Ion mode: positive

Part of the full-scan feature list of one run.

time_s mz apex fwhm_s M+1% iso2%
113 308.097 1.2e2 3 - -
113 484.129 1.0e2 3 - -
113 408.009 1.0e2 4 - -
113 147.050 7.8e1 5 - -
113 355.085 6.0e1 3 - -
114 289.983 5.9e1 5 - -
115 170.053 6.2e1 4 - -
117 349.080 7.0e1 3 - -
117 348.082 3.9e2 3 - -
117 132.106 3.5e2 4 - -
118 241.167 7.9e1 14 - -
119 136.066 3.5e2 3 10 -
119 269.119 4.1e2 4 - -
122 132.103 5.5e2 4 - -
122 152.062 1.5e2 3 - -
122 133.113 6.8e1 3 - -
123 284.108 9.6e1 3 - -
126 346.125 1.6e2 3 - -
127 141.966 6.8e1 25 - -
130 229.163 1.5e2 4 15 -
131 261.151 6.3e1 5 - -
131 261.157 6.9e1 3 - -
132 141.963 6.6e1 8 - -
146 169.056 6.7e1 4 - -
148 247.138 9.8e1 3 - -
153 167.098 1.7e2 4 - -
153 121.091 1.0e2 3 - -
155 434.169 9.3e1 3 - -
156 434.173 9.0e1 6 - -
156 338.116 6.0e1 2 - -
158 384.128 1.8e2 2 - -
159 404.156 8.3e1 3 - -
159 155.039 6.5e1 2 - -
159 203.146 9.4e1 3 - -
160 281.160 1.6e2 3 - -
162 220.124 4.9e2 3 - -
162 404.162 1.4e2 3 - -
162 308.103 1.2e2 5 - -
162 422.172 8.0e1 4 - -
162 221.132 7.0e1 3 - -
163 422.180 6.6e1 3 - -
164 219.141 2.0e2 3 - -
166 404.166 1.3e2 5 - -
166 141.964 6.3e1 10 - -
166 159.033 6.1e1 4 - -
167 219.058 2.1e2 3 - -
169 141.966 7.3e1 81 - -
171 219.057 2.5e2 3 13 -
171 203.145 1.4e2 3 - -
175 474.184 8.2e2 3 24 -
176 335.126 6.2e1 4 - -
176 319.150 8.0e1 2 - -
176 350.084 7.3e1 4 - -
183 298.105 1.0e2 4 - -
186 231.177 7.5e1 3 - -
187 757.192 1.1e2 3 - -
188 448.203 8.9e2 3 - -
188 449.215 2.2e2 3 - -
189 700.167 7.9e1 4 - -
192 205.103 3.4e2 3 - -
193 413.158 1.0e2 4 - -
193 307.183 1.8e2 5 - -
193 353.102 7.5e1 3 - -
193 483.061 6.6e1 3 - -
194 307.179 2.0e2 4 - -
196 561.253 2.6e2 2 31 -
201 730.184 7.5e1 2 - -
210 611.172 1.3e2 4 - -
212 457.121 5.9e1 5 - -
213 743.220 6.7e1 4 35 -
213 117.098 6.4e1 4 - -
213 334.050 6.2e1 3 - -
213 702.221 5.9e1 3 - -
214 436.191 1.4e2 4 - -
214 279.150 7.5e1 3 - -
214 438.204 1.7e2 3 25 -
216 582.166 2.2e3 3 25 -
216 1161.315 3.5e2 2 59 26
216 580.157 1.7e2 3 - -
216 563.149 1.3e2 4 - -
216 1741.485 9.3e1 3 - -
216 608.114 8.1e1 3 - -
216 1214.216 6.4e1 3 - -
217 579.149 1.1e2 3 - -
218 436.184 1.6e2 6 - -
218 438.205 1.5e2 3 - -
219 177.062 8.0e1 2 - -
220 467.135 7.9e1 3 - -
220 727.226 7.4e1 3 - -
222 401.171 1.7e2 3 - -
222 773.227 6.0e1 3 - -
223 436.186 7.3e1 3 - -
223 437.210 7.8e1 4 - -
226 408.192 1.8e2 3 - -
227 595.178 3.0e2 3 37 -
227 265.162 8.0e1 3 - -
227 1214.222 8.9e1 3 104 -
227 597.160 8.7e1 5 - -
228 582.166 3.5e3 4 24 5
228 1161.312 4.0e2 3 50 24
